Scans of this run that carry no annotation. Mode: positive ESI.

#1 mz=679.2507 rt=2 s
{"mz_values": [337.1048,338.1059,339.1089,365.1342,366.1393,367.1418],
 "intensity_values": [587,86,37,999,173,27]}

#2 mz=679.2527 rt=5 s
{"mz_values": [244.0993,337.1041,338.1091,365.1346,366.1385,367.1404],
 "intensity_values": [21,519,103,999,216,26]}

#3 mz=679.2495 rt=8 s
{"mz_values": [243.1033,337.1027,338.1076,365.1345,366.1400],
 "intensity_values": [24,594,100,999,164]}

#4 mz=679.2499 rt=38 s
{"mz_values": [337.1032,338.1064,365.1347,366.1381],
 "intensity_values": [508,96,999,197]}

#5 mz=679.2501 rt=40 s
{"mz_values": [337.1029,338.1065,365.1348,366.1382,367.1416],
 "intensity_values": [447,77,999,176,41]}

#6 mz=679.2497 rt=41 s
{"mz_values": [337.1046,338.1074,339.1072,365.1351,366.1385,367.1398],
 "intensity_values": [541,135,26,999,197,37]}

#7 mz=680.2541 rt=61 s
{"mz_values": [337.1023,338.1050,365.1336,366.1393,367.1359],
 "intensity_values": [519,101,999,220,53]}

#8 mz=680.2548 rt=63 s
{"mz_values": [233.0753,337.1031,338.1039,365.1337,366.1364,367.1406],
 "intensity_values": [20,524,62,999,236,21]}

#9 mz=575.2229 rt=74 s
{"mz_values": [198.8951,203.0453,221.0256,234.0897,261.1119,335.2168,337.1036,338.1019,365.1340,366.1349,366.9790,383.1227,393.0755,396.8662,416.7862,469.7757,470.8778,470.9817,471.0373,517.3362,519.8627],
 "intensity_values": [86,50,73,78,185,59,999,352,611,98,55,60,67,54,44,49,64,52,46,55,62]}

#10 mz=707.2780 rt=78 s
{"mz_values": [163.0765,180.0681,224.8757,233.0756,342.9463,365.0939,365.1337,366.1336,395.1978,409.0462,430.9875,432.9309,453.0307,454.7137,469.0415,511.0982,622.9456,640.8538,662.9980],
 "intensity_values": [48,54,57,68,67,106,999,408,80,68,50,48,46,65,120,77,53,54,56]}

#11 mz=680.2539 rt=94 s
{"mz_values": [243.1078,337.1046,338.1087,365.1351,366.1396,367.1395],
 "intensity_values": [22,487,132,999,172,27]}

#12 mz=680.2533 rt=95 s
{"mz_values": [337.1038,338.1058,365.1337,366.1384],
 "intensity_values": [619,102,999,362]}

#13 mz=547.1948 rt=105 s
{"mz_values": [184.1003,215.0202,233.0761,234.0894,317.0221,331.0028,336.0958,337.1039,338.1054,339.1253,341.8514,409.0557,427.0970,446.9443],
 "intensity_values": [21,29,102,22,23,22,25,999,104,28,24,30,24,25]}

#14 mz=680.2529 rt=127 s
{"mz_values": [243.0942,337.1044,338.1145,339.1068,365.1353,366.1356,367.1442],
 "intensity_values": [20,683,91,33,999,170,74]}

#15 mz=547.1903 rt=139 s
{"mz_values": [183.9310,187.9768,233.0780,234.0800,235.0792,337.1016,338.1053,434.9039,435.0901,478.9842],
 "intensity_values": [34,21,124,32,20,999,332,21,22,20]}

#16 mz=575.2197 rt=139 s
{"mz_values": [142.9423,170.9996,199.0612,233.0717,261.1102,262.1168,299.0349,300.8310,337.1071,339.1166,358.9034,365.1353,366.1365,367.1490,405.8678,415.0224,431.6945,434.0782,483.9150,485.0687,496.7112,497.1804],
 "intensity_values": [79,49,86,62,279,99,57,87,737,150,86,999,295,91,98,70,68,49,71,57,59,50]}

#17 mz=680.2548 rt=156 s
{"mz_values": [337.1027,338.1071,365.1339,366.1382,367.1396],
 "intensity_values": [516,118,999,279,20]}

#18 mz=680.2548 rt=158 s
{"mz_values": [337.1039,338.1049,365.1351,366.1388,367.1435],
 "intensity_values": [429,86,999,144,47]}

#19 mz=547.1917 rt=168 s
{"mz_values": [105.0375,125.0590,139.0758,149.0601,197.0049,200.0490,233.0770,234.0735,235.1434,257.0707,293.1360,310.9390,329.0142,331.0897,335.1971,337.1030,337.1637,338.1057,339.1136,339.3138,353.2997,360.9952,371.1272,372.1009,393.0472,544.2795],
 "intensity_values": [36,22,36,22,32,30,150,32,36,21,30,28,21,24,22,999,33,305,44,24,24,20,33,31,24,25]}

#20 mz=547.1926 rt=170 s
{"mz_values": [122.0622,158.9660,163.0743,165.0887,188.0300,231.1129,233.0779,234.0860,235.1009,307.0082,337.1046,338.1059,339.1144,365.1319,378.1426,380.9517,412.9835],
 "intensity_values": [22,23,25,21,21,26,138,33,22,20,999,216,52,32,21,24,29]}

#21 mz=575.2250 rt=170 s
{"mz_values": [183.0993,199.1037,226.1227,232.0628,233.0749,239.0660,257.0381,261.1096,262.1122,263.0909,263.1220,300.0715,317.2256,317.9389,328.9903,334.2542,337.1050,338.1070,356.9526,365.0079,365.1352,365.2084,366.1378,400.7992,432.9063,433.1388,445.0339,467.0132],
 "intensity_values": [54,54,41,62,54,61,38,388,166,46,67,81,50,60,51,43,999,138,40,49,807,60,385,55,63,38,53,57]}

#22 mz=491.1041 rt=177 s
{"mz_values": [123.0438,139.0371,164.0363,179.1054,185.0813,189.0566,201.0375,205.0439,205.0745,209.0787,215.0227,217.0538,225.0178,235.0893,243.0356,245.0407,249.1485,251.0384,251.1246,252.0460,252.1299,253.0128,261.0193,261.1069,293.0601,334.0988,337.1029,349.0715],
 "intensity_values": [304,265,164,225,242,204,150,211,155,153,153,196,249,420,171,160,162,217,999,152,232,152,159,151,175,244,763,412]}

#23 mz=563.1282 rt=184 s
{"mz_values": [129.1010,149.0587,163.0377,174.0576,188.1109,192.0517,211.0801,219.0408,225.0240,226.0590,236.0891,249.1110,250.0857,251.1236,252.0581,252.1311,285.0646,295.1918,297.0467,320.9506,321.0545,337.1043,353.0443,365.1346,385.0734,394.0859,403.0914,403.1432],
 "intensity_values": [41,43,41,42,44,48,57,56,54,39,69,87,43,999,76,159,55,43,56,38,49,234,56,131,46,50,39,40]}

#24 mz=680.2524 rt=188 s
{"mz_values": [337.1019,338.1054,365.1343,366.1373,367.1376],
 "intensity_values": [502,113,999,236,37]}

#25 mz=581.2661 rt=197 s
{"mz_values": [160.0850,207.0965,215.0241,248.0652,249.1052,257.0655,265.1327,267.1528,268.1548,289.0278,337.1020,338.1078,339.1166,346.0354,347.0495,351.1102,365.1353,366.1463,383.8204,390.0517,391.7192,398.9874,410.8914,418.7586,444.9989,464.1524,565.2629,579.1850],
 "intensity_values": [42,130,39,36,56,38,118,162,40,38,999,233,45,45,40,48,58,52,44,48,40,49,37,35,35,53,36,41]}

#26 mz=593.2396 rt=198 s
{"mz_values": [149.0590,197.0746,249.1137,253.1487,267.1639,273.0329,277.1034,279.1150,281.1344,283.1477,285.1357,317.0742,337.1031,339.2303,349.1135,349.9904,352.1046,365.1343,383.2017,383.9059,397.0152,410.4746,447.1841,448.1816,519.1996,531.2308,559.1468,593.2410],
 "intensity_values": [153,91,83,82,87,120,89,139,363,87,390,78,205,79,156,91,84,405,78,78,78,81,253,134,80,110,90,999]}

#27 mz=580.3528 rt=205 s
{"mz_values": [177.1086,181.0515,187.0672,200.0812,207.0978,210.0724,235.0741,249.1374,260.0760,265.1018,265.1477,266.1455,267.1547,268.1676,269.1293,271.1329,278.0928,337.1051,338.1085,338.9861,339.1067,340.9925,365.1363,387.0498,389.1550,396.1271,459.0331,561.7884],
 "intensity_values": [33,48,30,32,66,30,32,33,28,34,90,29,338,56,35,42,36,999,173,29,67,29,30,30,30,31,30,31]}

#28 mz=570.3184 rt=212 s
{"mz_values": [123.0419,165.0903,174.0655,177.0881,209.0830,221.1092,233.0709,238.1164,243.1104,249.1130,249.1487,250.1125,252.1254,253.1355,267.1547,291.0344,298.0570,318.8980,337.1024,338.1001,346.0019,351.9396,365.1326,395.9028,399.0781,411.0984,473.2097,567.2797],
 "intensity_values": [111,133,147,142,135,130,182,110,109,999,123,206,169,131,163,111,119,108,419,273,134,126,117,108,119,126,129,105]}

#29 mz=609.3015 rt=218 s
{"mz_values": [249.1087,267.1561,268.1582,269.1576,337.0980,365.1333,366.1446],
 "intensity_values": [21,999,117,47,23,107,37]}

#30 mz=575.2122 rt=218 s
{"mz_values": [113.8817,149.0580,178.0921,209.1511,219.0816,222.1169,227.1632,235.9621,243.0971,249.1031,261.1104,262.1199,262.2039,265.0978,265.1400,267.1527,281.1042,291.1082,301.1301,329.1215,337.1066,338.1113,348.0678,365.1335,366.1402,451.6823,560.1790,575.2101],
 "intensity_values": [93,149,119,134,97,108,358,98,103,98,231,110,109,92,174,212,116,105,243,170,894,152,120,999,169,114,105,577]}

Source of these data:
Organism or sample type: Homo sapiens
Acquired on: maXis
Study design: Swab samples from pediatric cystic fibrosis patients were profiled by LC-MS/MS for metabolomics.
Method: maXis LC-MS/MS
Clinical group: pediatric cystic fibrosis
Project: Pediatric CF samples
Tags: Cystic fibrosis, pediatric
Repository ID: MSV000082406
